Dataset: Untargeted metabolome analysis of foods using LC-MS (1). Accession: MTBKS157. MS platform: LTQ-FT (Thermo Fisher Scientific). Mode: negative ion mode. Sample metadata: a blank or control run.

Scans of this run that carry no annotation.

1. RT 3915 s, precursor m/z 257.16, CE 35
| m/z | rel. int. |
|---|---|
| 183.21 | 5 |
| 185.09 | 5 |
| 195.18 | 4 |
| 197.18 | 10 |
| 211.17 | 19 |
| 213.25 | 100 |
| 221.04 | 9 |
| 229.17 | 8 |
| 239.22 | 100 |
| 241.18 | 60 |

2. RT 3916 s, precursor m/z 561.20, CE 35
| m/z | rel. int. |
|---|---|
| 233.11 | 22 |
| 295.22 | 22 |
| 361.02 | 25 |
| 465.21 | 43 |
| 489.18 | 30 |
| 515.26 | 64 |
| 525.52 | 100 |
| 526.18 | 56 |
| 542.99 | 43 |
| 543.87 | 22 |

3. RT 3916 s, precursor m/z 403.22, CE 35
| m/z | rel. int. |
|---|---|
| 239.17 | 16 |
| 289.31 | 25 |
| 303.25 | 22 |
| 317.47 | 22 |
| 339.27 | 26 |
| 345.29 | 16 |
| 357.04 | 78 |
| 359.21 | 16 |
| 385.30 | 100 |
| 386.17 | 15 |

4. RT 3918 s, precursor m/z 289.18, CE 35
| m/z | rel. int. |
|---|---|
| 271.22 | 100 |
| 273.13 | 3 |

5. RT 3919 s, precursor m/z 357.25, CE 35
| m/z | rel. int. |
|---|---|
| 229.25 | 3 |
| 257.17 | 4 |
| 261.10 | 3 |
| 311.21 | 5 |
| 312.16 | 6 |
| 313.14 | 6 |
| 323.22 | 6 |
| 339.26 | 100 |
| 341.29 | 9 |

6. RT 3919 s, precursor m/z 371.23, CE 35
| m/z | rel. int. |
|---|---|
| 299.09 | 4 |
| 309.35 | 8 |
| 311.27 | 5 |
| 313.05 | 6 |
| 325.03 | 13 |
| 327.19 | 14 |
| 335.39 | 13 |
| 352.62 | 5 |
| 353.31 | 100 |
| 355.22 | 7 |

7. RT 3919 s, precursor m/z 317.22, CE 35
| m/z | rel. int. |
|---|---|
| 299.27 | 100 |

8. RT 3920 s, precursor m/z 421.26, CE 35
| m/z | rel. int. |
|---|---|
| 323.08 | 12 |
| 325.33 | 31 |
| 333.33 | 11 |
| 339.42 | 10 |
| 375.02 | 30 |
| 377.31 | 10 |
| 384.32 | 19 |
| 386.55 | 9 |
| 393.10 | 14 |
| 403.03 | 100 |

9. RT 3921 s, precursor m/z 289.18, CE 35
| m/z | rel. int. |
|---|---|
| 271.20 | 100 |

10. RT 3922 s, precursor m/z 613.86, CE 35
| m/z | rel. int. |
|---|---|
| 367.04 | 48 |
| 517.42 | 44 |
| 521.15 | 72 |
| 545.29 | 36 |
| 566.96 | 87 |
| 570.30 | 90 |
| 593.28 | 54 |
| 595.10 | 100 |
| 595.81 | 91 |
| 596.58 | 79 |

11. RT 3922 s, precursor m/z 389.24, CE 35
| m/z | rel. int. |
|---|---|
| 173.04 | 10 |
| 285.24 | 9 |
| 301.26 | 14 |
| 329.12 | 8 |
| 343.26 | 20 |
| 345.51 | 17 |
| 346.31 | 9 |
| 353.36 | 12 |
| 371.19 | 100 |
| 372.32 | 22 |

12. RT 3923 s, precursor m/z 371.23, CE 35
| m/z | rel. int. |
|---|---|
| 257.45 | 7 |
| 325.28 | 8 |
| 327.20 | 11 |
| 335.33 | 4 |
| 351.50 | 4 |
| 353.27 | 100 |
| 355.08 | 5 |

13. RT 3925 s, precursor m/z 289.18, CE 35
| m/z | rel. int. |
|---|---|
| 271.22 | 100 |

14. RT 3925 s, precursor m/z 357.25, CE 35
| m/z | rel. int. |
|---|---|
| 255.40 | 4 |
| 273.42 | 4 |
| 285.30 | 5 |
| 299.31 | 5 |
| 311.04 | 11 |
| 313.23 | 5 |
| 323.29 | 12 |
| 333.34 | 3 |
| 339.31 | 100 |
| 341.33 | 13 |

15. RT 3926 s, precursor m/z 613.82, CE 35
| m/z | rel. int. |
|---|---|
| 438.14 | 29 |
| 524.54 | 31 |
| 567.27 | 100 |
| 570.15 | 21 |
| 577.52 | 23 |
| 582.03 | 83 |
| 595.03 | 99 |
| 596.10 | 27 |
| 606.96 | 32 |
| 614.01 | 91 |

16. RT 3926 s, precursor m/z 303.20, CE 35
| m/z | rel. int. |
|---|---|
| 241.23 | 3 |
| 285.21 | 100 |
| 287.24 | 3 |

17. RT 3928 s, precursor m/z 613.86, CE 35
| m/z | rel. int. |
|---|---|
| 385.81 | 47 |
| 399.21 | 64 |
| 541.86 | 87 |
| 544.77 | 48 |
| 545.87 | 47 |
| 557.47 | 74 |
| 567.91 | 64 |
| 577.23 | 100 |
| 593.14 | 52 |
| 595.43 | 60 |

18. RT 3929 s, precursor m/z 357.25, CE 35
| m/z | rel. int. |
|---|---|
| 311.06 | 12 |
| 312.92 | 14 |
| 321.30 | 3 |
| 323.27 | 9 |
| 339.27 | 100 |
| 340.55 | 5 |
| 341.26 | 8 |

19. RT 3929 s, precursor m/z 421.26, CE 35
| m/z | rel. int. |
|---|---|
| 325.56 | 34 |
| 339.06 | 35 |
| 353.16 | 16 |
| 357.35 | 83 |
| 375.23 | 51 |
| 385.16 | 19 |
| 386.28 | 19 |
| 402.64 | 20 |
| 403.31 | 100 |
| 405.08 | 16 |

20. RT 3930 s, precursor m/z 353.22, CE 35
| m/z | rel. int. |
|---|---|
| 257.38 | 3 |
| 259.31 | 4 |
| 307.03 | 4 |
| 309.20 | 5 |
| 335.21 | 100 |
| 337.04 | 8 |

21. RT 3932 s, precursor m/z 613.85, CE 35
| m/z | rel. int. |
|---|---|
| 319.12 | 23 |
| 373.09 | 32 |
| 550.32 | 33 |
| 556.44 | 17 |
| 566.40 | 19 |
| 567.33 | 54 |
| 575.58 | 38 |
| 591.36 | 17 |
| 596.13 | 100 |
| 604.18 | 35 |

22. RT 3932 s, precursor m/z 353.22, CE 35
| m/z | rel. int. |
|---|---|
| 259.27 | 4 |
| 292.44 | 4 |
| 306.96 | 5 |
| 309.15 | 10 |
| 335.29 | 100 |
| 336.19 | 6 |
| 337.20 | 10 |

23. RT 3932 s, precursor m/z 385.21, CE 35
| m/z | rel. int. |
|---|---|
| 171.24 | 4 |
| 194.93 | 5 |
| 255.07 | 6 |
| 291.36 | 6 |
| 323.30 | 6 |
| 325.17 | 12 |
| 331.46 | 5 |
| 339.15 | 11 |
| 341.65 | 7 |
| 367.19 | 100 |

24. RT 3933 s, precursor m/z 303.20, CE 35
| m/z | rel. int. |
|---|---|
| 285.23 | 100 |

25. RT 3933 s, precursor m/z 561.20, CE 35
| m/z | rel. int. |
|---|---|
| 261.01 | 19 |
| 469.99 | 20 |
| 470.86 | 46 |
| 480.05 | 33 |
| 500.21 | 18 |
| 514.83 | 94 |
| 516.83 | 34 |
| 533.10 | 25 |
| 539.91 | 41 |
| 543.33 | 100 |

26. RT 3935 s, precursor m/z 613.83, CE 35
| m/z | rel. int. |
|---|---|
| 248.10 | 25 |
| 397.53 | 23 |
| 443.68 | 27 |
| 475.15 | 31 |
| 567.03 | 67 |
| 567.90 | 55 |
| 573.89 | 25 |
| 577.34 | 39 |
| 595.49 | 100 |
| 596.34 | 24 |

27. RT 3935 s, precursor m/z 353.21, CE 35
| m/z | rel. int. |
|---|---|
| 199.09 | 3 |
| 257.10 | 4 |
| 259.11 | 8 |
| 265.41 | 5 |
| 317.18 | 6 |
| 325.38 | 7 |
| 335.32 | 100 |
| 337.04 | 16 |
| 344.41 | 5 |

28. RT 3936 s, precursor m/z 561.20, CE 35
| m/z | rel. int. |
|---|---|
| 373.19 | 68 |
| 460.83 | 60 |
| 497.14 | 90 |
| 498.07 | 58 |
| 507.14 | 73 |
| 515.20 | 100 |
| 530.52 | 73 |
| 538.51 | 43 |
| 543.50 | 82 |
| 552.11 | 55 |

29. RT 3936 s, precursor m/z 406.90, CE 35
| m/z | rel. int. |
|---|---|
| 293.00 | 25 |
| 310.99 | 88 |
| 323.37 | 4 |
| 333.36 | 6 |
| 342.35 | 7 |
| 360.07 | 19 |
| 363.10 | 7 |
| 370.18 | 4 |
| 388.15 | 10 |
| 389.28 | 100 |

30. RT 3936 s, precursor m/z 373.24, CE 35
| m/z | rel. int. |
|---|---|
| 247.29 | 5 |
| 311.23 | 4 |
| 315.50 | 22 |
| 327.37 | 15 |
| 329.40 | 10 |
| 337.37 | 18 |
| 344.76 | 4 |
| 354.60 | 15 |
| 355.24 | 100 |
| 357.31 | 5 |

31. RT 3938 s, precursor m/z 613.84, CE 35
| m/z | rel. int. |
|---|---|
| 355.06 | 48 |
| 450.37 | 33 |
| 535.35 | 70 |
| 551.47 | 49 |
| 566.96 | 51 |
| 570.04 | 56 |
| 576.16 | 67 |
| 584.64 | 35 |
| 596.21 | 100 |
| 603.72 | 46 |

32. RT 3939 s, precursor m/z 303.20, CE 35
| m/z | rel. int. |
|---|---|
| 285.28 | 100 |
| 287.35 | 8 |

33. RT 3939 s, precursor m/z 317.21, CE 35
| m/z | rel. int. |
|---|---|
| 273.27 | 7 |
| 299.24 | 100 |

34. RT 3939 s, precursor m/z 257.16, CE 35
| m/z | rel. int. |
|---|---|
| 92.91 | 5 |
| 129.16 | 4 |
| 195.19 | 8 |
| 197.19 | 15 |
| 211.15 | 14 |
| 213.21 | 81 |
| 221.14 | 8 |
| 229.20 | 4 |
| 239.18 | 100 |
| 241.18 | 40 |

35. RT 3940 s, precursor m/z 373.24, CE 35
| m/z | rel. int. |
|---|---|
| 208.30 | 6 |
| 314.20 | 6 |
| 315.18 | 9 |
| 327.12 | 32 |
| 329.11 | 7 |
| 337.34 | 17 |
| 339.24 | 6 |
| 355.28 | 100 |
| 357.14 | 16 |
| 363.94 | 4 |

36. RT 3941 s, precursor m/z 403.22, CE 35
| m/z | rel. int. |
|---|---|
| 261.13 | 25 |
| 303.21 | 28 |
| 309.15 | 26 |
| 314.07 | 26 |
| 317.41 | 25 |
| 339.37 | 35 |
| 341.25 | 21 |
| 357.29 | 58 |
| 358.82 | 27 |
| 385.25 | 100 |

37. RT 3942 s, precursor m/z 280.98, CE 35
| m/z | rel. int. |
|---|---|
| 108.95 | 8 |
| 176.95 | 8 |
| 219.39 | 10 |
| 235.14 | 14 |
| 236.21 | 13 |
| 237.17 | 37 |
| 238.30 | 7 |
| 239.19 | 23 |
| 263.07 | 100 |
| 265.16 | 88 |

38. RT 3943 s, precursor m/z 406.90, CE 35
| m/z | rel. int. |
|---|---|
| 292.99 | 18 |
| 310.90 | 58 |
| 359.31 | 5 |
| 360.99 | 10 |
| 362.41 | 4 |
| 363.28 | 4 |
| 369.78 | 4 |
| 388.21 | 6 |
| 389.20 | 100 |
| 398.24 | 5 |

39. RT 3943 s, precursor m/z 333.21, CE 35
| m/z | rel. int. |
|---|---|
| 255.30 | 7 |
| 259.64 | 3 |
| 271.26 | 12 |
| 286.98 | 6 |
| 289.24 | 6 |
| 297.32 | 5 |
| 299.12 | 6 |
| 305.18 | 3 |
| 315.26 | 100 |
| 316.31 | 4 |

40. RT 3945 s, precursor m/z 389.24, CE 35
| m/z | rel. int. |
|---|---|
| 205.04 | 9 |
| 233.10 | 11 |
| 293.07 | 10 |
| 317.69 | 11 |
| 343.00 | 45 |
| 344.38 | 8 |
| 345.12 | 13 |
| 353.27 | 23 |
| 371.37 | 100 |
| 372.45 | 9 |

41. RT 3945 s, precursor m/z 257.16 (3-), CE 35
| m/z | rel. int. |
|---|---|
| 129.03 | 10 |
| 155.14 | 4 |
| 193.26 | 4 |
| 195.11 | 6 |
| 197.02 | 17 |
| 211.13 | 26 |
| 213.24 | 100 |
| 229.04 | 6 |
| 239.13 | 90 |
| 241.21 | 55 |

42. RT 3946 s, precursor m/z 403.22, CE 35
| m/z | rel. int. |
|---|---|
| 273.06 | 13 |
| 305.22 | 12 |
| 307.13 | 13 |
| 331.33 | 10 |
| 339.36 | 20 |
| 357.19 | 77 |
| 359.04 | 27 |
| 365.34 | 15 |
| 367.23 | 18 |
| 385.30 | 100 |

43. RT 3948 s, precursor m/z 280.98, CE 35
| m/z | rel. int. |
|---|---|
| 92.97 | 12 |
| 234.99 | 13 |
| 236.34 | 13 |
| 237.18 | 50 |
| 239.20 | 16 |
| 240.29 | 9 |
| 251.39 | 9 |
| 252.93 | 7 |
| 262.98 | 100 |
| 265.08 | 88 |

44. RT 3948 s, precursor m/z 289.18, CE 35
| m/z | rel. int. |
|---|---|
| 271.22 | 100 |

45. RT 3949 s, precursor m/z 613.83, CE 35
| m/z | rel. int. |
|---|---|
| 451.29 | 43 |
| 459.51 | 43 |
| 482.26 | 52 |
| 483.12 | 52 |
| 567.41 | 32 |
| 568.33 | 60 |
| 569.31 | 60 |
| 570.46 | 78 |
| 577.89 | 100 |
| 581.04 | 49 |

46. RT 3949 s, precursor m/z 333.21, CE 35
| m/z | rel. int. |
|---|---|
| 255.14 | 5 |
| 259.20 | 3 |
| 271.18 | 16 |
| 273.14 | 4 |
| 287.10 | 6 |
| 289.13 | 10 |
| 297.32 | 12 |
| 315.20 | 100 |

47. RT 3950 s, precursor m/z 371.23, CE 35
| m/z | rel. int. |
|---|---|
| 257.10 | 4 |
| 309.29 | 5 |
| 325.05 | 9 |
| 327.47 | 9 |
| 335.39 | 7 |
| 341.52 | 3 |
| 353.35 | 100 |
| 355.35 | 12 |

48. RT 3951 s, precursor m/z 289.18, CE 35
| m/z | rel. int. |
|---|---|
| 271.29 | 100 |

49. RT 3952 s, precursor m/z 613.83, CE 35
| m/z | rel. int. |
|---|---|
| 337.39 | 29 |
| 399.38 | 43 |
| 443.83 | 57 |
| 545.09 | 29 |
| 556.98 | 27 |
| 567.45 | 31 |
| 568.21 | 46 |
| 569.92 | 48 |
| 577.24 | 27 |
| 595.25 | 100 |

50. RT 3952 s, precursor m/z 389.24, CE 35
| m/z | rel. int. |
|---|---|
| 275.33 | 11 |
| 303.37 | 23 |
| 317.15 | 25 |
| 329.40 | 13 |
| 343.19 | 13 |
| 345.29 | 16 |
| 353.20 | 24 |
| 371.16 | 100 |
| 372.17 | 23 |
| 373.21 | 12 |

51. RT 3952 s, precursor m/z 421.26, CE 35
| m/z | rel. int. |
|---|---|
| 325.45 | 66 |
| 327.39 | 44 |
| 349.21 | 24 |
| 361.23 | 25 |
| 375.08 | 26 |
| 376.06 | 46 |
| 377.27 | 77 |
| 385.22 | 36 |
| 386.15 | 34 |
| 403.36 | 100 |

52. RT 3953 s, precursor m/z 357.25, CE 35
| m/z | rel. int. |
|---|---|
| 257.38 | 5 |
| 259.21 | 6 |
| 268.97 | 5 |
| 295.22 | 5 |
| 311.00 | 10 |
| 313.27 | 13 |
| 323.13 | 6 |
| 338.72 | 14 |
| 339.35 | 100 |
| 341.35 | 13 |

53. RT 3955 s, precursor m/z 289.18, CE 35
| m/z | rel. int. |
|---|---|
| 271.19 | 100 |

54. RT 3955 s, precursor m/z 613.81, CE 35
| m/z | rel. int. |
|---|---|
| 300.02 | 45 |
| 425.15 | 45 |
| 426.42 | 29 |
| 463.40 | 59 |
| 497.51 | 29 |
| 518.31 | 100 |
| 540.85 | 58 |
| 567.40 | 76 |
| 595.32 | 75 |
| 604.47 | 78 |

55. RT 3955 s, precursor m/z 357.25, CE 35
| m/z | rel. int. |
|---|---|
| 187.03 | 5 |
| 201.02 | 5 |
| 285.09 | 4 |
| 297.19 | 4 |
| 311.08 | 10 |
| 321.40 | 4 |
| 323.38 | 12 |
| 339.32 | 100 |
| 340.35 | 6 |
| 341.36 | 20 |

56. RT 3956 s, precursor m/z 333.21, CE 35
| m/z | rel. int. |
|---|---|
| 159.09 | 3 |
| 236.91 | 4 |
| 255.27 | 13 |
| 271.39 | 6 |
| 282.62 | 4 |
| 297.22 | 8 |
| 315.29 | 100 |

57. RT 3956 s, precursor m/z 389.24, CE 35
| m/z | rel. int. |
|---|---|
| 191.13 | 12 |
| 261.36 | 13 |
| 275.24 | 14 |
| 299.12 | 11 |
| 321.18 | 10 |
| 329.25 | 11 |
| 343.02 | 36 |
| 345.22 | 10 |
| 353.44 | 9 |
| 371.19 | 100 |

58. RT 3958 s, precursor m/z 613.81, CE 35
| m/z | rel. int. |
|---|---|
| 258.59 | 23 |
| 343.34 | 17 |
| 485.04 | 23 |
| 486.18 | 46 |
| 507.58 | 27 |
| 567.32 | 60 |
| 567.97 | 22 |
| 569.83 | 33 |
| 595.16 | 100 |
| 596.13 | 34 |

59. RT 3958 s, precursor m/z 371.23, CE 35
| m/z | rel. int. |
|---|---|
| 301.31 | 5 |
| 310.42 | 5 |
| 311.34 | 4 |
| 325.18 | 7 |
| 327.25 | 11 |
| 335.37 | 10 |
| 353.37 | 100 |
| 355.35 | 13 |

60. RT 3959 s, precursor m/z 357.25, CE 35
| m/z | rel. int. |
|---|---|
| 271.11 | 4 |
| 285.28 | 6 |
| 297.26 | 8 |
| 311.11 | 12 |
| 313.17 | 10 |
| 321.26 | 4 |
| 323.47 | 4 |
| 339.27 | 100 |
| 341.24 | 14 |
| 341.99 | 6 |

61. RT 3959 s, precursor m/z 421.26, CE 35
| m/z | rel. int. |
|---|---|
| 183.99 | 30 |
| 281.06 | 64 |
| 339.39 | 66 |
| 357.32 | 53 |
| 363.25 | 27 |
| 375.15 | 100 |
| 377.17 | 47 |
| 385.96 | 97 |
| 403.32 | 49 |
| 404.25 | 28 |

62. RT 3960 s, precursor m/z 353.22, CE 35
| m/z | rel. int. |
|---|---|
| 259.29 | 10 |
| 262.96 | 7 |
| 306.93 | 8 |
| 309.14 | 4 |
| 317.37 | 6 |
| 335.27 | 100 |
| 336.28 | 4 |
| 337.36 | 25 |
| 344.09 | 3 |

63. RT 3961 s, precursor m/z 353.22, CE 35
| m/z | rel. int. |
|---|---|
| 259.34 | 5 |
| 306.82 | 4 |
| 309.35 | 14 |
| 311.37 | 4 |
| 317.28 | 5 |
| 334.68 | 6 |
| 335.35 | 100 |
| 337.39 | 16 |

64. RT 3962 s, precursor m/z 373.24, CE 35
| m/z | rel. int. |
|---|---|
| 273.21 | 5 |
| 297.13 | 7 |
| 304.76 | 13 |
| 311.27 | 11 |
| 314.98 | 5 |
| 327.20 | 20 |
| 329.22 | 9 |
| 337.18 | 16 |
| 355.21 | 100 |
| 357.12 | 50 |

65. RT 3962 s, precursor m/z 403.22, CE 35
| m/z | rel. int. |
|---|---|
| 275.19 | 37 |
| 287.28 | 22 |
| 303.50 | 24 |
| 339.16 | 38 |
| 349.43 | 34 |
| 357.27 | 99 |
| 359.12 | 18 |
| 365.11 | 19 |
| 367.47 | 18 |
| 385.24 | 100 |

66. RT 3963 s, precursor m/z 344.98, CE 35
| m/z | rel. int. |
|---|---|
| 259.29 | 3 |
| 281.07 | 100 |
| 299.06 | 7 |
| 301.00 | 8 |
| 309.16 | 7 |
| 311.43 | 4 |
| 326.44 | 15 |
| 327.33 | 69 |
| 328.19 | 4 |
| 329.35 | 4 |

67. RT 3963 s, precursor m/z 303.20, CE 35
| m/z | rel. int. |
|---|---|
| 285.22 | 100 |

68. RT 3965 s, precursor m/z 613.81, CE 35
| m/z | rel. int. |
|---|---|
| 256.74 | 34 |
| 297.41 | 33 |
| 324.06 | 32 |
| 541.89 | 47 |
| 544.84 | 34 |
| 567.32 | 71 |
| 568.07 | 28 |
| 577.24 | 31 |
| 595.10 | 100 |
| 596.28 | 46 |

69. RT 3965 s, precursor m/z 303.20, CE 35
| m/z | rel. int. |
|---|---|
| 285.32 | 100 |

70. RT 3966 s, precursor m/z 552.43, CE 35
| m/z | rel. int. |
|---|---|
| 221.87 | 33 |
| 441.76 | 43 |
| 456.18 | 100 |
| 490.22 | 27 |
| 501.00 | 25 |
| 506.20 | 57 |
| 507.30 | 30 |
| 514.11 | 26 |
| 516.34 | 62 |
| 533.84 | 38 |

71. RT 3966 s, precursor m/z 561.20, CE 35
| m/z | rel. int. |
|---|---|
| 345.94 | 21 |
| 365.98 | 19 |
| 413.91 | 16 |
| 430.86 | 14 |
| 464.32 | 19 |
| 497.30 | 26 |
| 532.03 | 29 |
| 537.12 | 14 |
| 542.97 | 100 |
| 560.89 | 36 |

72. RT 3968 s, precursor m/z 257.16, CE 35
| m/z | rel. int. |
|---|---|
| 92.94 | 9 |
| 195.15 | 5 |
| 197.07 | 19 |
| 210.97 | 12 |
| 213.09 | 91 |
| 219.00 | 4 |
| 221.13 | 15 |
| 229.37 | 12 |
| 239.17 | 100 |
| 241.13 | 87 |

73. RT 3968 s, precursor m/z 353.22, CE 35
| m/z | rel. int. |
|---|---|
| 259.20 | 9 |
| 262.57 | 5 |
| 283.67 | 6 |
| 307.02 | 10 |
| 309.19 | 9 |
| 311.13 | 4 |
| 317.60 | 3 |
| 335.26 | 100 |
| 337.18 | 27 |

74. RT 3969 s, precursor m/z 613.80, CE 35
| m/z | rel. int. |
|---|---|
| 296.08 | 50 |
| 388.95 | 29 |
| 439.03 | 26 |
| 449.05 | 28 |
| 460.22 | 64 |
| 546.92 | 39 |
| 567.22 | 47 |
| 568.02 | 100 |
| 577.39 | 24 |
| 595.40 | 66 |

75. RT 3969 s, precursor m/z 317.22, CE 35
| m/z | rel. int. |
|---|---|
| 255.23 | 3 |
| 271.04 | 5 |
| 273.00 | 4 |
| 299.24 | 100 |
| 301.33 | 5 |

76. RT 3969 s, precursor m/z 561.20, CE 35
| m/z | rel. int. |
|---|---|
| 445.76 | 14 |
| 465.30 | 25 |
| 493.25 | 17 |
| 514.59 | 52 |
| 515.36 | 100 |
| 516.15 | 13 |
| 517.39 | 15 |
| 525.99 | 13 |
| 538.30 | 28 |
| 542.69 | 22 |

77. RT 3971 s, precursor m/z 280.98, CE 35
| m/z | rel. int. |
|---|---|
| 155.16 | 21 |
| 193.20 | 19 |
| 208.90 | 13 |
| 221.09 | 12 |
| 237.09 | 100 |
| 239.14 | 21 |
| 260.98 | 13 |
| 262.49 | 16 |
| 263.12 | 86 |
| 265.05 | 80 |

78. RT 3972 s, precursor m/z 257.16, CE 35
| m/z | rel. int. |
|---|---|
| 92.94 | 5 |
| 195.20 | 10 |
| 197.20 | 10 |
| 211.15 | 14 |
| 213.29 | 100 |
| 221.13 | 9 |
| 227.25 | 6 |
| 229.11 | 5 |
| 239.19 | 74 |
| 241.14 | 70 |

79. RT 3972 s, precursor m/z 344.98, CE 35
| m/z | rel. int. |
|---|---|
| 268.22 | 4 |
| 277.36 | 3 |
| 281.07 | 93 |
| 283.23 | 5 |
| 299.03 | 6 |
| 300.78 | 15 |
| 309.42 | 10 |
| 310.88 | 9 |
| 325.66 | 7 |
| 327.19 | 100 |

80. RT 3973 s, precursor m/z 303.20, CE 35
| m/z | rel. int. |
|---|---|
| 285.22 | 100 |
| 287.25 | 4 |

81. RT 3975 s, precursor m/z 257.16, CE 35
| m/z | rel. int. |
|---|---|
| 92.90 | 6 |
| 195.16 | 3 |
| 197.16 | 17 |
| 211.12 | 9 |
| 213.26 | 100 |
| 221.14 | 11 |
| 229.12 | 5 |
| 239.17 | 85 |
| 241.20 | 64 |

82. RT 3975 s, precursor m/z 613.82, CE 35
| m/z | rel. int. |
|---|---|
| 283.07 | 60 |
| 528.25 | 53 |
| 541.29 | 60 |
| 542.27 | 84 |
| 564.10 | 79 |
| 567.69 | 85 |
| 595.35 | 50 |
| 596.30 | 49 |
| 597.97 | 100 |
| 603.96 | 83 |

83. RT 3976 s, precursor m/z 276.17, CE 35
| m/z | rel. int. |
|---|---|
| 258.16 | 100 |

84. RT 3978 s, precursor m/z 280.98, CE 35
| m/z | rel. int. |
|---|---|
| 123.18 | 6 |
| 127.08 | 5 |
| 185.01 | 6 |
| 201.32 | 7 |
| 219.00 | 9 |
| 237.08 | 51 |
| 239.15 | 13 |
| 262.83 | 100 |
| 263.88 | 10 |
| 265.15 | 23 |

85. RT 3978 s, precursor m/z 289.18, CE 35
| m/z | rel. int. |
|---|---|
| 271.26 | 100 |
| 273.23 | 4 |

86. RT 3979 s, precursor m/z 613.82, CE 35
| m/z | rel. int. |
|---|---|
| 457.96 | 45 |
| 491.30 | 67 |
| 495.77 | 100 |
| 555.96 | 48 |
| 567.22 | 97 |
| 568.08 | 56 |
| 577.46 | 51 |
| 590.38 | 79 |
| 595.39 | 75 |
| 605.45 | 49 |

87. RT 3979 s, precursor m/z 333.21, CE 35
| m/z | rel. int. |
|---|---|
| 255.22 | 9 |
| 271.32 | 15 |
| 287.20 | 4 |
| 289.10 | 3 |
| 297.31 | 11 |
| 315.16 | 100 |

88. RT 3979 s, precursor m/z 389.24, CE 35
| m/z | rel. int. |
|---|---|
| 172.98 | 15 |
| 261.27 | 26 |
| 289.25 | 16 |
| 293.11 | 14 |
| 343.11 | 60 |
| 347.39 | 13 |
| 353.37 | 31 |
| 357.14 | 12 |
| 371.28 | 100 |
| 372.25 | 29 |

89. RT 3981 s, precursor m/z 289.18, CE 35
| m/z | rel. int. |
|---|---|
| 271.18 | 100 |

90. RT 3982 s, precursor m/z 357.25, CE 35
| m/z | rel. int. |
|---|---|
| 271.12 | 4 |
| 273.33 | 3 |
| 285.30 | 5 |
| 299.41 | 6 |
| 310.99 | 15 |
| 321.45 | 4 |
| 323.32 | 3 |
| 339.23 | 100 |
| 341.34 | 14 |

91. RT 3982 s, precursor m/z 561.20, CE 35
| m/z | rel. int. |
|---|---|
| 253.21 | 23 |
| 446.36 | 21 |
| 490.27 | 28 |
| 498.69 | 39 |
| 515.08 | 100 |
| 517.41 | 44 |
| 523.43 | 21 |
| 525.45 | 25 |
| 543.03 | 37 |
| 544.06 | 28 |

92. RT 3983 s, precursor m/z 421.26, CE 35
| m/z | rel. int. |
|---|---|
| 213.22 | 14 |
| 335.21 | 14 |
| 339.43 | 14 |
| 357.32 | 69 |
| 359.41 | 11 |
| 375.25 | 81 |
| 377.27 | 19 |
| 379.85 | 11 |
| 386.06 | 100 |
| 403.23 | 44 |

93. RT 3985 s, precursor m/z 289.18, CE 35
| m/z | rel. int. |
|---|---|
| 271.28 | 100 |

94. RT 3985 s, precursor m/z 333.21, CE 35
| m/z | rel. int. |
|---|---|
| 255.23 | 14 |
| 271.28 | 11 |
| 288.94 | 4 |
| 297.33 | 15 |
| 315.19 | 100 |

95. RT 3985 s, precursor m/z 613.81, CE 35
| m/z | rel. int. |
|---|---|
| 383.15 | 24 |
| 393.60 | 17 |
| 414.50 | 18 |
| 509.46 | 40 |
| 516.95 | 18 |
| 520.01 | 22 |
| 529.47 | 18 |
| 567.20 | 54 |
| 569.46 | 32 |
| 595.57 | 100 |

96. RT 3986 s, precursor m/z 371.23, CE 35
| m/z | rel. int. |
|---|---|
| 229.08 | 4 |
| 255.11 | 3 |
| 259.15 | 4 |
| 309.19 | 4 |
| 311.31 | 7 |
| 325.18 | 9 |
| 327.23 | 12 |
| 335.36 | 12 |
| 353.25 | 100 |
| 355.18 | 7 |

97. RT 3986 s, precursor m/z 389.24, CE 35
| m/z | rel. int. |
|---|---|
| 191.15 | 5 |
| 233.20 | 6 |
| 275.18 | 8 |
| 289.00 | 6 |
| 293.10 | 12 |
| 327.47 | 10 |
| 343.23 | 6 |
| 353.31 | 22 |
| 369.06 | 6 |
| 371.19 | 100 |

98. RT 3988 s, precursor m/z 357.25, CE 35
| m/z | rel. int. |
|---|---|
| 213.29 | 3 |
| 299.42 | 4 |
| 311.10 | 10 |
| 313.23 | 5 |
| 314.13 | 3 |
| 321.30 | 3 |
| 323.19 | 3 |
| 339.24 | 100 |
| 341.27 | 14 |

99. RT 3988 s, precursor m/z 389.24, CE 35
| m/z | rel. int. |
|---|---|
| 173.29 | 6 |
| 219.15 | 8 |
| 267.31 | 8 |
| 309.72 | 6 |
| 342.99 | 19 |
| 345.13 | 6 |
| 353.14 | 10 |
| 371.15 | 100 |
| 372.17 | 18 |
| 373.30 | 11 |

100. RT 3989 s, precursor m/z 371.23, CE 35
| m/z | rel. int. |
|---|---|
| 186.69 | 3 |
| 327.32 | 3 |
| 329.25 | 3 |
| 335.37 | 8 |
| 343.50 | 4 |
| 353.31 | 100 |
| 355.27 | 4 |

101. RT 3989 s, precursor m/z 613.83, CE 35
| m/z | rel. int. |
|---|---|
| 469.56 | 31 |
| 482.94 | 17 |
| 512.92 | 20 |
| 517.14 | 20 |
| 550.41 | 40 |
| 567.46 | 70 |
| 568.19 | 59 |
| 576.28 | 50 |
| 595.19 | 100 |
| 595.98 | 89 |

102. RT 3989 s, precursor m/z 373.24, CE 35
| m/z | rel. int. |
|---|---|
| 299.06 | 5 |
| 304.91 | 4 |
| 313.20 | 21 |
| 327.19 | 13 |
| 329.29 | 10 |
| 337.23 | 22 |
| 339.43 | 5 |
| 355.26 | 100 |
| 357.29 | 26 |
| 363.67 | 4 |

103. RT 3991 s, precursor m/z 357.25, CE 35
| m/z | rel. int. |
|---|---|
| 271.38 | 3 |
| 297.20 | 5 |
| 299.17 | 3 |
| 311.05 | 7 |
| 313.06 | 4 |
| 323.35 | 6 |
| 325.25 | 4 |
| 339.29 | 100 |
| 340.19 | 4 |
| 341.37 | 13 |

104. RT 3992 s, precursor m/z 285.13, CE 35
| m/z | rel. int. |
|---|---|
| 213.07 | 7 |
| 223.27 | 6 |
| 241.15 | 28 |
| 249.29 | 4 |
| 253.65 | 6 |
| 266.04 | 3 |
| 267.21 | 100 |
| 268.08 | 8 |
| 269.21 | 13 |

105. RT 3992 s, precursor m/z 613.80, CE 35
| m/z | rel. int. |
|---|---|
| 397.95 | 31 |
| 426.10 | 28 |
| 441.96 | 30 |
| 527.51 | 28 |
| 545.19 | 100 |
| 567.32 | 81 |
| 578.28 | 40 |
| 591.15 | 34 |
| 595.31 | 81 |
| 596.14 | 45 |

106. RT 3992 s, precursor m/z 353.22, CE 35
| m/z | rel. int. |
|---|---|
| 123.15 | 3 |
| 223.12 | 4 |
| 241.17 | 4 |
| 259.38 | 6 |
| 307.13 | 7 |
| 309.38 | 5 |
| 315.17 | 5 |
| 317.19 | 4 |
| 335.32 | 100 |
| 337.23 | 19 |

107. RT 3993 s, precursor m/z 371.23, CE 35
| m/z | rel. int. |
|---|---|
| 185.15 | 4 |
| 277.34 | 5 |
| 287.10 | 4 |
| 309.43 | 5 |
| 311.25 | 7 |
| 325.18 | 12 |
| 327.43 | 8 |
| 335.44 | 5 |
| 353.24 | 100 |
| 355.25 | 7 |

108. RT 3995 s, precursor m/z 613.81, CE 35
| m/z | rel. int. |
|---|---|
| 465.38 | 35 |
| 517.64 | 19 |
| 521.49 | 31 |
| 558.67 | 30 |
| 567.23 | 62 |
| 568.31 | 52 |
| 569.59 | 36 |
| 577.04 | 22 |
| 595.22 | 100 |
| 596.62 | 27 |

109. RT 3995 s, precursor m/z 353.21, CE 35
| m/z | rel. int. |
|---|---|
| 229.24 | 4 |
| 243.19 | 4 |
| 259.23 | 9 |
| 284.99 | 4 |
| 306.97 | 8 |
| 309.33 | 11 |
| 317.12 | 11 |
| 335.24 | 100 |
| 336.62 | 6 |
| 337.24 | 9 |

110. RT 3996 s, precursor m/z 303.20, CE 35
| m/z | rel. int. |
|---|---|
| 241.11 | 4 |
| 257.05 | 3 |
| 259.03 | 4 |
| 285.23 | 100 |
| 287.19 | 4 |

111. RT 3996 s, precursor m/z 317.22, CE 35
| m/z | rel. int. |
|---|---|
| 271.08 | 4 |
| 273.06 | 4 |
| 281.35 | 3 |
| 299.24 | 100 |

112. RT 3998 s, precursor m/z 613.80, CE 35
| m/z | rel. int. |
|---|---|
| 297.41 | 36 |
| 439.09 | 36 |
| 512.73 | 45 |
| 517.64 | 51 |
| 546.14 | 58 |
| 550.05 | 100 |
| 552.20 | 38 |
| 570.29 | 49 |
| 578.22 | 40 |
| 595.17 | 41 |

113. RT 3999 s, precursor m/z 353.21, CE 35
| m/z | rel. int. |
|---|---|
| 259.28 | 7 |
| 262.98 | 5 |
| 291.43 | 3 |
| 309.16 | 4 |
| 317.34 | 8 |
| 335.35 | 100 |
| 337.23 | 9 |

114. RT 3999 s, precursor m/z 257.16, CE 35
| m/z | rel. int. |
|---|---|
| 195.20 | 7 |
| 209.24 | 6 |
| 211.26 | 19 |
| 213.12 | 92 |
| 221.12 | 15 |
| 227.19 | 4 |
| 229.16 | 4 |
| 239.16 | 100 |
| 241.24 | 68 |

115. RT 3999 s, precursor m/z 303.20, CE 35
| m/z | rel. int. |
|---|---|
| 285.29 | 100 |
| 287.28 | 5 |

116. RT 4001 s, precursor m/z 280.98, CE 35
| m/z | rel. int. |
|---|---|
| 184.81 | 7 |
| 205.20 | 18 |
| 207.86 | 7 |
| 219.13 | 30 |
| 237.17 | 75 |
| 239.45 | 23 |
| 245.25 | 39 |
| 253.28 | 37 |
| 263.14 | 100 |
| 265.01 | 36 |

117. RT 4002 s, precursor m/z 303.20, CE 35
| m/z | rel. int. |
|---|---|
| 285.27 | 100 |

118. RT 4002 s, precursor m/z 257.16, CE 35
| m/z | rel. int. |
|---|---|
| 92.90 | 6 |
| 179.21 | 8 |
| 195.05 | 16 |
| 196.99 | 19 |
| 211.26 | 12 |
| 213.15 | 49 |
| 222.10 | 6 |
| 229.33 | 10 |
| 239.20 | 100 |
| 241.23 | 60 |
